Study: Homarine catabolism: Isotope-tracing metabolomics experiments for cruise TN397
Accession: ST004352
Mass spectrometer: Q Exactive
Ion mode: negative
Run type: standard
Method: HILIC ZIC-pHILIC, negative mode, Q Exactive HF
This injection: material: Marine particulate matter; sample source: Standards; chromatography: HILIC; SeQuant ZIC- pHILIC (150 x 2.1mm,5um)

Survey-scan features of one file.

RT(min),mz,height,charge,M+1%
8.13,123.067,5.9e4,-,-
8.13,151.051,5.5e4,-,-
8.13,150.030,5.3e4,-,-
8.13,115.029,5.2e4,-,-
8.13,137.986,5.1e4,-,-
8.13,95.060,4.7e4,-,-
8.13,152.082,4.5e4,-,-
8.15,61.027,1.3e5,-,-
8.15,114.055,5.0e4,-,-
8.16,161.030,4.3e4,-,-
8.18,71.013,1.6e5,-,-
8.21,163.006,8.0e4,-,-
8.22,306.070,4.6e4,-,-
8.25,61.006,5.3e4,-,-
8.25,293.176,5.0e4,-,-
8.27,61.115,2.6e5,-,-
8.27,61.036,8.2e4,-,-
8.27,114.935,5.2e4,-,-
8.27,151.051,5.1e4,-,-
8.27,99.925,4.2e4,-,-
8.30,284.268,6.4e4,-,-
8.31,350.072,5.6e4,-,-
8.31,164.035,4.1e4,-,-
8.33,91.039,5.1e4,-,-
8.34,214.081,8.9e4,-,-
8.36,268.071,4.6e4,-,-
8.36,114.055,4.5e4,-,-
8.39,159.067,5.1e5,-,-
8.39,147.067,4.9e5,-,-
8.39,150.067,4.6e5,-,-
8.39,175.062,4.6e5,-,-
8.39,135.067,4.2e5,-,-
8.39,160.062,4.2e5,-,-
8.39,173.083,4.0e5,-,-
8.39,90.009,3.5e5,-,-
8.39,162.067,3.5e5,-,-
8.39,108.056,3.4e5,-,-
8.39,200.094,3.4e5,-,-
8.39,202.073,3.3e5,-,-
8.39,177.078,3.3e5,-,-
8.39,146.072,3.2e5,-,-
8.39,134.071,3.2e5,-,-
8.39,84.019,3.1e5,-,-
8.39,108.019,3.1e5,-,-
8.39,225.089,2.9e5,-,-
8.39,198.078,2.7e5,-,-
8.39,189.078,2.7e5,-,-
8.39,144.056,2.7e5,-,-
8.39,172.062,2.6e5,-,-
8.39,138.066,2.5e5,-,-
8.39,121.040,2.5e5,-,-
8.39,149.046,2.5e5,-,-
8.39,184.062,2.4e5,-,-
8.39,133.040,2.1e5,-,-
8.39,174.078,2.1e5,-,-
8.39,94.040,2.0e5,-,-
8.39,158.046,1.9e5,-,-
8.39,187.062,1.8e5,-,-
8.39,173.046,1.8e5,-,-
8.39,216.089,1.7e5,-,-
8.39,161.046,1.7e5,-,-
8.39,119.024,1.7e5,-,-
8.39,162.078,1.6e5,-,-
8.39,104.024,1.6e5,-,-
8.39,178.062,1.5e5,-,-
8.39,185.083,1.5e5,-,-
8.39,152.046,1.5e5,-,-
8.39,148.062,1.4e5,-,-
8.39,146.035,1.3e5,-,-
8.39,139.050,1.3e5,-,-
8.39,210.078,1.3e5,-,-
8.39,165.078,1.3e5,-,-
8.39,164.082,1.3e5,-,-
8.39,151.062,1.3e5,-,-
8.39,188.057,1.2e5,-,-
8.39,158.072,1.2e5,-,-
8.39,201.078,1.2e5,-,-
8.39,174.067,1.2e5,-,-
8.39,96.959,1.1e5,-,-
8.39,204.089,1.1e5,-,-
8.39,164.046,1.1e5,-,-
8.39,191.057,9.8e4,-,-
8.39,183.067,9.6e4,-,-
8.39,239.106,9.5e4,-,-
8.39,115.050,9.4e4,-,-
8.39,188.093,8.9e4,-,-
8.39,228.089,8.9e4,-,-
8.39,94.004,8.8e4,-,-
8.39,150.030,8.7e4,-,-
8.39,137.046,8.7e4,-,-
8.39,110.024,8.2e4,-,-
8.39,176.082,8.0e4,-,-
8.39,257.939,7.8e4,-,-
8.39,187.073,7.2e4,-,-
8.39,120.019,7.2e4,-,-
8.39,142.040,7.1e4,-,-
8.39,115.029,6.6e4,-,-
8.39,196.062,6.6e4,-,-
8.39,100.003,6.5e4,-,-
8.39,95.060,6.5e4,-,-
8.39,232.925,5.5e4,-,-
8.39,126.030,4.4e4,-,-
8.39,93.019,4.2e4,-,-
8.41,84.027,6.6e4,-,-
8.41,80.011,6.4e4,-,-
8.41,239.140,4.3e4,-,-
8.42,61.002,1.7e5,-,-
8.42,61.017,1.1e5,-,-
8.42,174.954,6.7e4,-,-
8.42,107.037,6.0e4,-,-
8.42,235.953,5.9e4,-,-
8.44,76.003,1.0e5,-,-
8.45,61.027,1.1e5,-,-
8.47,96.976,3.0e5,-,-
8.47,154.947,2.4e5,-,-
8.47,96.984,9.7e4,-,-
8.47,194.939,4.3e4,-,-
8.48,173.957,9.9e4,-,-
8.52,134.960,7.1e4,-,-
8.55,225.089,6.5e4,-,-
8.55,151.062,6.2e4,-,-
8.58,120.019,6.8e4,-,-
8.58,146.054,4.9e4,-,-
8.58,239.106,4.6e4,-,-
8.59,61.027,1.1e5,-,-
8.62,135.067,1.7e5,-,-
8.62,61.004,9.5e4,-,-
8.62,140.918,6.9e4,-,-
8.62,178.062,5.2e4,-,-
8.62,109.051,4.8e4,-,-
8.64,80.916,5.4e5,-,-
8.64,78.918,3.9e5,-,-
8.64,311.989,1.5e5,-,-
8.64,79.956,1.4e5,-,-
8.64,302.007,9.5e4,-,-
8.64,349.111,6.9e4,-,-
8.64,61.006,5.2e4,-,-
8.64,199.170,4.9e4,-,-
8.65,142.916,6.8e4,-,-
8.67,73.016,8.5e4,-,-
8.67,79.029,5.4e4,-,-
8.67,123.067,4.4e4,-,-
8.68,300.009,9.9e4,-,-
8.70,277.054,8.3e4,-,-
8.72,359.113,2.9e5,1,20
8.72,201.078,5.0e4,-,-
8.72,139.022,4.3e4,-,-
8.73,61.001,4.8e5,-,-
8.76,82.960,8.8e4,-,-
8.76,114.935,6.8e4,-,-
8.76,284.082,4.9e4,-,-
8.76,381.109,4.7e4,-,-
8.78,110.035,5.2e5,-,-
8.78,158.008,3.1e5,-,-
8.78,76.987,2.9e5,-,-
8.78,210.059,2.2e5,-,-
8.78,61.017,1.6e5,-,-
8.78,93.020,1.2e5,-,-
8.78,92.049,1.1e5,-,-
8.78,68.024,1.1e5,-,-
8.78,174.078,9.2e4,-,-
8.78,156.056,9.1e4,-,-
8.78,210.078,7.8e4,-,-
8.78,139.050,7.1e4,-,-
8.78,112.039,6.3e4,-,-
8.78,140.071,4.5e4,-,-
8.79,93.033,3.5e5,-,-
8.79,69.008,1.6e5,-,-
8.79,76.003,1.1e5,-,-
8.79,128.009,5.0e4,-,-
8.79,96.959,4.5e4,-,-
8.79,258.056,4.4e4,-,-
8.81,283.079,5.2e5,-,-
8.81,101.023,3.8e5,-,-
8.81,100.039,2.0e5,-,-
8.81,214.080,1.2e5,-,-
8.81,61.027,1.1e5,-,-
8.81,119.034,6.4e4,-,-
8.81,243.075,5.0e4,-,-
8.81,220.083,4.9e4,-,-
8.81,99.008,4.6e4,-,-
8.82,215.074,1.8e5,-,-
8.82,256.060,1.4e5,-,-
8.82,100.003,6.6e4,-,-
8.82,95.060,5.8e4,-,-
8.82,123.019,5.7e4,-,-
8.82,203.093,5.2e4,-,-
8.82,235.953,4.6e4,-,-
8.84,121.051,2.5e5,-,-
8.84,112.998,1.6e5,-,-
8.84,141.001,1.1e5,-,-
8.84,61.004,8.2e4,-,-
8.84,283.638,5.7e4,-,-
8.85,170.996,1.3e5,-,-
8.85,107.037,6.9e4,-,-
8.85,199.170,5.4e4,-,-
8.87,214.080,1.1e5,-,-
8.88,76.969,5.2e5,-,-
8.88,157.011,6.8e4,-,-
8.88,154.086,4.3e4,-,-
8.88,284.268,4.2e4,-,-
8.90,121.051,2.3e5,-,-
8.91,95.979,4.4e5,-,-
8.91,99.044,5.3e4,-,-
8.94,132.983,5.8e4,-,-
8.94,150.030,5.4e4,-,-
8.96,114.055,5.4e4,-,-
8.96,194.982,4.8e4,-,-
8.97,228.070,6.3e4,-,-
8.99,61.115,3.2e5,-,-
8.99,225.089,9.9e4,-,-
8.99,165.078,9.8e4,-,-
8.99,120.019,7.8e4,-,-
8.99,94.004,7.0e4,-,-
8.99,257.939,5.3e4,-,-
8.99,93.028,5.0e4,-,-
9.00,376.092,4.1e5,1,12
9.00,133.015,1.4e5,-,-
9.00,156.001,1.2e5,-,-
9.00,115.003,6.4e4,-,-
9.00,190.022,5.6e4,-,-
9.00,172.024,4.7e4,-,-
9.02,328.968,1.2e5,-,-
9.02,151.039,8.5e4,-,-
9.02,116.034,6.1e4,-,-
9.03,93.045,5.1e4,-,-
9.07,157.005,1.6e5,-,-
9.07,214.081,1.2e5,-,-
9.07,151.025,8.3e4,-,-
9.07,171.138,6.6e4,-,-
9.07,174.067,5.5e4,-,-
9.07,136.991,4.9e4,-,-
9.07,99.008,4.2e4,-,-
9.11,337.906,6.8e4,-,-
9.11,284.268,5.4e4,-,-
9.13,80.011,4.6e4,-,-
9.13,146.024,4.5e4,-,-
9.13,154.087,4.3e4,-,-
9.16,96.976,3.0e5,-,-
9.16,235.121,4.7e4,-,-
9.17,294.118,3.8e5,-,-
9.22,65.997,2.5e5,-,-
9.22,84.044,5.3e4,-,-
9.22,295.120,4.7e4,-,-
9.23,114.935,6.3e4,-,-
9.23,169.051,4.2e4,-,-
9.25,315.097,7.8e4,-,-
9.25,471.944,7.8e4,-,-
9.25,174.954,6.4e4,-,-
9.26,173.957,9.4e4,-,-
9.26,315.084,7.3e4,-,-
9.26,235.954,5.8e4,-,-
9.26,258.056,5.5e4,-,-
9.26,99.044,4.2e4,-,-
9.29,128.034,1.4e5,-,-
9.29,61.027,1.2e5,-,-
9.29,213.074,1.2e5,-,-
9.29,195.905,4.4e4,-,-
9.31,182.012,5.1e5,-,-
9.31,214.081,9.9e4,-,-
9.32,268.071,5.8e4,-,-
9.32,77.968,5.2e4,-,-
9.34,156.943,5.1e4,-,-
9.34,157.011,4.5e4,-,-
9.35,89.013,1.8e5,-,-
9.35,242.079,7.2e4,-,-
9.35,242.104,7.1e4,-,-
9.37,84.019,5.5e5,-,-
9.37,184.062,5.4e5,-,-
9.37,144.056,5.2e5,-,-
9.37,138.066,4.8e5,-,-
9.37,225.089,4.6e5,-,-
9.37,198.078,4.6e5,-,-
9.37,111.055,4.5e5,-,-
9.37,98.024,4.1e5,-,-
9.37,174.078,4.1e5,-,-
9.37,161.046,4.0e5,-,-
9.37,119.024,4.0e5,-,-
9.37,96.056,4.0e5,-,-
9.37,104.024,3.8e5,-,-
9.37,201.078,3.8e5,-,-
9.37,173.046,3.7e5,-,-
9.37,93.008,3.7e5,-,-
9.37,187.062,3.7e5,-,-
9.37,133.040,3.6e5,-,-
9.37,158.047,3.5e5,-,-
9.37,190.073,3.4e5,-,-
9.37,185.083,3.2e5,-,-
9.37,160.051,3.2e5,-,-
9.37,96.959,3.1e5,-,-
9.37,67.029,3.1e5,-,-
9.37,151.062,3.0e5,-,-
9.37,216.089,3.0e5,-,-
9.37,99.019,2.9e5,-,-
9.37,125.035,2.9e5,-,-
9.37,116.024,2.9e5,-,-
9.37,146.035,2.8e5,-,-
9.37,135.055,2.7e5,-,-
9.37,164.082,2.6e5,-,-
9.37,162.078,2.4e5,-,-
9.37,94.029,2.4e5,-,-
9.37,165.078,2.4e5,-,-
9.37,191.093,2.4e5,-,-
9.37,127.050,2.3e5,-,-
9.37,239.106,2.3e5,-,-
9.37,139.051,2.2e5,-,-
9.37,193.073,2.2e5,-,-
9.37,158.072,2.2e5,-,-
9.37,94.004,2.2e5,-,-
9.37,228.089,2.2e5,-,-
9.37,119.060,2.1e5,-,-
9.37,152.046,2.1e5,-,-
9.37,113.035,2.1e5,-,-
9.37,137.035,2.0e5,-,-
9.37,183.067,2.0e5,-,-
9.37,137.046,2.0e5,-,-
9.37,161.083,2.0e5,-,-
9.37,174.067,2.0e5,-,-
9.37,164.046,1.9e5,-,-
9.37,72.992,1.9e5,-,-
9.37,203.093,1.9e5,-,-
9.37,98.035,1.9e5,-,-
9.37,188.057,1.9e5,-,-
9.37,96.008,1.8e5,-,-
9.37,112.039,1.8e5,-,-
9.37,140.046,1.7e5,-,-
9.37,150.030,1.7e5,-,-
9.37,138.030,1.7e5,-,-
9.37,114.019,1.5e5,-,-
9.37,117.045,1.5e5,-,-
9.37,188.093,1.5e5,-,-
9.37,123.019,1.4e5,-,-
9.37,169.051,1.4e5,-,-
9.37,123.067,1.4e5,-,-
9.37,191.057,1.3e5,-,-
9.37,135.030,1.3e5,-,-
9.37,151.051,1.3e5,-,-
9.37,88.987,1.2e5,-,-
9.37,95.060,1.2e5,-,-
9.37,115.050,1.1e5,-,-
9.37,110.024,1.1e5,-,-
9.37,137.071,1.0e5,-,-
9.37,119.035,1.0e5,-,-
9.37,220.084,9.0e4,-,-
9.37,116.034,8.2e4,-,-
9.37,101.035,7.8e4,-,-
9.37,79.029,7.5e4,-,-
9.37,125.071,7.1e4,-,-
9.37,114.055,4.9e4,-,-
9.38,115.014,4.6e4,-,-
9.40,154.947,2.6e5,-,-
9.41,235.954,4.1e4,-,-
9.45,122.035,2.9e5,-,-
9.46,61.001,3.8e5,-,-
9.46,194.939,5.3e4,-,-
9.48,80.011,5.5e4,-,-
9.48,142.040,4.9e4,-,-
9.49,80.916,6.6e4,-,-
9.51,166.062,9.5e4,-,-
9.51,61.004,9.5e4,-,-
9.51,210.078,7.1e4,-,-
9.51,164.046,6.6e4,-,-
9.51,203.094,6.3e4,-,-
9.51,99.925,4.9e4,-,-
9.51,176.082,4.8e4,-,-
9.51,115.029,4.2e4,-,-
9.54,257.939,1.4e5,-,-
9.55,208.934,2.3e5,-,-
9.55,156.056,5.3e4,-,-
9.55,204.089,4.7e4,-,-
9.55,93.045,4.6e4,-,-
9.55,126.030,4.2e4,-,-
9.57,134.894,3.5e5,-,-
9.57,122.035,3.4e5,-,-
9.57,76.987,2.8e5,-,-
9.57,98.966,1.6e5,-,-
9.57,76.003,1.4e5,-,-
9.57,136.891,1.0e5,-,-
9.57,73.016,9.8e4,-,-
9.57,211.074,5.5e4,-,-
9.57,84.027,4.2e4,-,-
9.58,96.969,4.0e5,-,-
9.58,210.932,1.1e5,-,-
9.58,228.089,5.5e4,-,-
9.61,214.080,8.3e4,-,-
9.61,155.036,6.0e4,-,-
9.61,129.030,5.8e4,-,-
9.61,178.062,5.6e4,-,-
9.63,78.966,4.2e4,-,-
9.64,61.017,1.2e5,-,-
9.66,61.036,1.1e5,-,-
9.69,61.027,1.1e5,-,-
9.69,322.065,6.0e4,-,-
9.71,107.037,6.0e4,-,-
9.72,256.236,7.3e4,-,-
9.72,226.958,4.2e4,-,-
9.74,99.044,5.0e4,-,-
9.74,155.017,4.8e4,-,-
9.75,124.051,2.4e5,-,-
9.75,79.956,8.4e4,-,-
